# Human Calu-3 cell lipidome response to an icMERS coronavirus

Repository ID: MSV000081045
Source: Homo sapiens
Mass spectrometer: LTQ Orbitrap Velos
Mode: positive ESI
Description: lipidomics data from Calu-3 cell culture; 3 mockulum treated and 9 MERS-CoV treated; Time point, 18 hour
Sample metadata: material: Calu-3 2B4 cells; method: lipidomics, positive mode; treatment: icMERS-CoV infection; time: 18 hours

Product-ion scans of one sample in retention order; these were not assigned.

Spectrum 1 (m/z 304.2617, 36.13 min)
# m/z intensidad
304.2614 100
164.9206 12
206.9791 5
147.9790 3
245.8567 3
130.9612 3
242.9867 3
136.9152 2

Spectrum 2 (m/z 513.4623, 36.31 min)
# m/z intensidad
458.2824 100
402.2195 62
128.9537 19
296.8074 7
451.7014 7
308.8865 7
497.1122 7
480.1456 6
147.1314 6
338.8021 6

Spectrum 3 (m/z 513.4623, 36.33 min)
# m/z intensidad
458.3116 100
402.2184 18
495.3415 17
496.5722 13
429.0247 5
401.2733 4
455.3985 4
307.2155 4
427.6922 4
469.2065 3

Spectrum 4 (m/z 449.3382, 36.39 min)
# m/z intensidad
123.1169 100
128.9536 58
378.1575 47
377.8027 38
121.9255 34
414.2580 33
185.1766 32
225.9361 31
223.1753 31

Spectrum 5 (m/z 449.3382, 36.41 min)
# m/z intensidad
431.4281 100
389.2479 31
419.4668 13
393.2438 13
432.3498 11
333.3922 9
433.1934 8
391.3486 8
305.2757 6
361.3505 6

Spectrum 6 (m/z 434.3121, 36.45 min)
# m/z intensidad
311.2764 100
417.4283 89
322.9532 76
321.0190 42
235.2844 28
376.3495 24
338.1667 24
105.0330 20
415.7632 19
374.3449 19

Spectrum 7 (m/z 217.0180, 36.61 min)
# m/z intensidad
199.1317 100
157.0265 90
173.0340 82
155.0627 49
158.0436 26
200.0959 15
189.0897 14
175.9753 9
115.0799 8
129.0495 6

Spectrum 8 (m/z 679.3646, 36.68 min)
# m/z intensidad
661.3502 100
621.6326 88
662.4566 70
594.4561 56
547.6122 56
185.1352 38
184.0876 36
486.4461 34
618.3951 33
623.4548 31

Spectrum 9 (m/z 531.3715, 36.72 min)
# m/z intensidad
513.5157 100
473.4113 36
471.3933 36
446.8170 23
514.5471 22
512.7862 21
496.3761 19
487.2616 16
484.3307 16
456.9170 15

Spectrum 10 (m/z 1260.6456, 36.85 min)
# m/z intensidad
950.8387 100
1091.0028 11
1199.4277 9
951.5007 9
1207.1759 9
982.7976 5
1003.8151 3

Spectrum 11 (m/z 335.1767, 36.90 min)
# m/z intensidad
279.1093 100
243.1832 33
271.2018 26
223.0281 21
277.1758 13
281.1865 8
215.2037 6
213.2557 4
205.0934 4
295.2297 2

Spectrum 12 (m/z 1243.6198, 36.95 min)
# m/z intensidad
622.3884 100
623.4002 70
621.4413 58
565.5421 4
511.3417 3
509.2013 3
435.2985 2
767.6231 2
741.7087 2
1114.8774 2

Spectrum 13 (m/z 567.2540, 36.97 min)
# m/z intensidad
511.2301 100
510.2609 29
337.1902 7
336.1698 7
455.1918 4
335.1565 4
273.1750 3
272.1602 3
280.0935 3
454.1604 3

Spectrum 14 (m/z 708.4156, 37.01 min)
# m/z intensidad
621.3520 100
183.9670 47
691.6346 10
690.5219 10
185.0818 8
610.4844 8
648.5260 8
551.7686 6
650.9682 5
647.6031 4

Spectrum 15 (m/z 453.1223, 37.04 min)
# m/z intensidad
397.1388 100
223.0534 27
279.1633 7
241.0841 3
297.1904 2

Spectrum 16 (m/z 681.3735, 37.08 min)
# m/z intensidad
621.4188 100
622.4198 35
663.5017 13
669.8265 6
639.5748 4
664.5297 3
566.4344 3
662.7771 3
561.4092 3
439.4670 2

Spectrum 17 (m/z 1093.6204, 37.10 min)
# m/z intensidad
473.2924 100
361.1425 40
621.3131 38
417.2863 30
305.1631 10
248.9451 9

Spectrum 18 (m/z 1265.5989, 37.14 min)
# m/z intensidad
644.3954 100
643.3826 60
645.3858 57

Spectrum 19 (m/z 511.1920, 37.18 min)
# m/z intensidad
511.1916 100
455.1292 29
454.1260 27
223.0522 21
224.0554 17
280.1183 8
225.0577 8
279.1148 5
453.1229 4
281.1208 4

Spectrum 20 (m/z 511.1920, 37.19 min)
# m/z intensidad
454.2232 100
455.1918 71
453.2501 20
223.0486 12
224.0493 10
280.1069 8
279.1354 6
398.1330 4
281.1148 3
225.0333 3

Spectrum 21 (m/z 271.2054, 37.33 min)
# m/z intensidad
215.0706 100
159.0144 37
121.0536 6
253.1997 4
187.0539 3
213.1220 2
254.1930 2
243.1810 2
229.2019 2
197.0026 2

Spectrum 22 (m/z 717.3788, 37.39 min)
# m/z intensidad
699.3733 100
184.0550 72
700.4406 55
657.9227 37
644.3622 34
659.5016 33
629.5472 26
661.3440 24
687.3552 24
263.1809 24

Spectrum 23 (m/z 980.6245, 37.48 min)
# m/z intensidad
643.3319 100
880.2996 20
944.7800 19
936.2424 17
860.6457 16
963.4643 12
894.4037 11
964.7449 11
729.8188 9
861.3444 8

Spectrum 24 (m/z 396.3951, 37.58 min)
# m/z intensidad
223.0523 100
241.0629 29
284.3313 24
159.0808 11
128.9539 11
378.3731 11
205.0414 6
175.0149 6
368.3868 4
143.0863 4

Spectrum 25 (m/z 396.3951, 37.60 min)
# m/z intensidad
223.1099 100
379.4122 75
312.0601 28
350.4223 25
241.1026 22
253.2688 17
336.3607 16
361.4251 16
236.2735 13
338.2867 12

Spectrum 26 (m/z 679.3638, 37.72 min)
# m/z intensidad
662.5884 100
661.8031 54
660.5065 40
565.6766 38
621.5411 30
594.3748 29
618.8008 28
275.3217 20
219.2182 20
561.6748 18

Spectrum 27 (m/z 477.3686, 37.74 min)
# m/z intensidad
102.1273 100
128.9531 99
123.1169 59
179.8434 53
108.8444 49
280.1651 48
336.1645 47
122.0390 44
228.0027 44
389.2170 42

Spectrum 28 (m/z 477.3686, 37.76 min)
# m/z intensidad
459.4186 100
460.4296 42
421.4221 38
441.3988 17
393.1698 11
448.3910 11
415.3756 9
435.2495 8
419.3732 8
223.1297 7

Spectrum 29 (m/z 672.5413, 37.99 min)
# m/z intensidad
560.5244 100
475.4785 45
612.7261 21
501.4862 7
500.4450 3
655.5963 3
363.3705 3
561.5298 3
657.6313 3
518.5527 2

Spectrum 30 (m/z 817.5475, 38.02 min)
# m/z intensidad
632.3752 100
576.3466 76
688.4084 19
219.1196 8
575.5402 5
479.3187 3
631.0405 2
459.3674 2
800.7197 2
799.8013 2
